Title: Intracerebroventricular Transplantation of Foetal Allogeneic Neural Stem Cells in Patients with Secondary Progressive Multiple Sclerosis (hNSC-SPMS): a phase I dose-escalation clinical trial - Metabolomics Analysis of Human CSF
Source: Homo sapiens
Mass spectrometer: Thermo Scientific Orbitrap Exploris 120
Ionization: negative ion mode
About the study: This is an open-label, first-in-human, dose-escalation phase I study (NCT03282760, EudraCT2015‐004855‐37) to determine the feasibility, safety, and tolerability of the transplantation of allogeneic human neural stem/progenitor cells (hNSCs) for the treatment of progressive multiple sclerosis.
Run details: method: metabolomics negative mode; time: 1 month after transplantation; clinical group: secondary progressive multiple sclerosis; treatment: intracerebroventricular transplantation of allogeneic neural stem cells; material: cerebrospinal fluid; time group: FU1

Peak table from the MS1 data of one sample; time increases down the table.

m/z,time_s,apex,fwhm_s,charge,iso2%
403.3065,225,3.2e5,5,-,-
393.2776,225,2.5e5,5,-,-
617.4823,225,2.4e5,4,1,-
449.2945,225,2.3e5,3,-,-
241.2173,225,1.8e5,3,-,-
721.0930,225,1.7e5,2,1,83
581.1406,225,1.7e5,5,1,-
82.9541,225,1.7e5,4,-,-
374.0447,225,1.7e5,4,-,-
306.1966,225,1.6e5,2,-,-
516.3911,225,1.5e5,4,-,-
241.0745,225,1.5e5,4,-,-
163.0401,225,1.3e5,5,-,-
179.0562,225,1.3e5,2,-,-
117.0557,225,1.3e5,5,-,-
403.3248,225,1.2e5,4,-,-
805.1589,225,1.1e5,2,-,-
804.1608,225,9.4e4,3,-,-
781.1138,225,9.0e4,2,-,-
231.0874,225,8.5e4,3,-,-
551.3626,225,7.8e4,1,-,-
421.1485,225,7.7e4,1,-,-
419.3284,225,7.2e4,6,-,-
257.8464,225,7.2e4,2,-,-
467.2322,225,7.2e4,2,-,-
171.0663,225,7.1e4,3,-,-
300.0981,225,6.8e4,2,-,-
449.0606,225,6.7e4,3,-,-
645.1305,225,7.0e5,4,1,61
473.3851,225,6.3e5,3,1,-
593.1224,225,5.5e5,10,1,-
685.1155,225,3.4e5,2,1,44
170.0071,225,2.6e5,2,-,-
607.2025,225,1.9e5,2,-,-
453.2710,225,1.3e5,5,-,-
269.2487,225,1.2e5,3,-,-
173.0456,225,1.1e5,3,-,-
102.0197,225,1.1e5,2,-,-
743.1937,225,1.1e5,1,-,-
822.5789,225,1.0e5,2,-,-
617.2315,225,8.9e4,2,-,-
300.0437,225,8.7e4,3,-,-
746.1181,225,8.6e4,1,-,-
276.0540,225,8.2e4,3,-,-
547.4222,225,8.0e4,2,-,-
128.0353,225,1.1e6,1,-,-
329.2883,225,3.4e5,2,-,-
253.2173,225,2.9e5,3,-,-
94.9807,225,2.4e5,3,-,-
149.0608,225,2.3e5,5,-,-
371.0658,225,2.2e5,3,-,-
121.0295,225,2.0e5,3,-,-
519.1037,225,1.8e5,3,1,-
216.0626,225,1.6e5,2,-,-
159.0663,225,1.6e5,3,-,-
131.0350,225,1.4e5,5,-,-
351.2209,225,1.3e5,2,-,-
579.3577,225,1.2e5,3,-,-
215.0925,225,1.2e5,3,-,-
465.3074,225,1.2e5,4,-,-
678.5524,225,1.1e5,5,-,-
236.0964,225,1.0e5,3,-,-
163.0614,225,9.4e4,2,-,-
579.0703,225,9.3e4,2,-,-
433.0664,225,8.6e4,2,-,-
589.3369,225,8.5e4,2,-,-
313.1145,225,8.3e4,2,-,-
311.0993,225,8.1e4,4,-,-
140.9862,225,7.9e4,2,-,-
525.2014,225,7.1e4,2,-,-
393.2960,225,6.9e4,2,-,-
347.1347,225,6.3e4,1,-,-
103.0401,226,1.1e6,2,-,-
669.1750,226,5.5e5,2,1,33
103.0037,226,4.1e5,2,-,-
172.9579,226,3.3e5,1,-,-
846.6227,226,3.3e5,3,1,-
179.0350,226,2.9e5,2,-,-
232.9246,226,2.8e5,1,-,-
281.2486,226,2.3e5,8,-,-
117.0193,226,2.2e5,3,-,-
185.0431,226,1.6e5,2,-,-
116.0354,226,1.6e5,1,-,-
298.0509,226,1.5e5,4,-,-
818.5919,226,1.4e5,2,1,-
75.0088,226,1.4e5,4,-,-
729.1419,226,1.3e5,2,1,52
201.9061,226,1.3e5,4,-,-
705.0971,226,1.2e5,3,-,-
149.9447,226,1.1e5,4,-,-
314.9279,226,1.1e5,1,-,-
816.5763,226,9.1e4,2,-,-
227.0149,226,8.5e4,3,-,-
185.0819,226,8.4e4,4,-,-
504.1218,226,7.0e4,4,-,-
156.0013,226,7.0e4,2,-,-
569.3286,226,6.8e4,4,-,-
130.9573,226,6.6e4,3,-,-
536.1530,226,6.3e4,2,-,-
844.6071,226,6.3e4,2,-,-
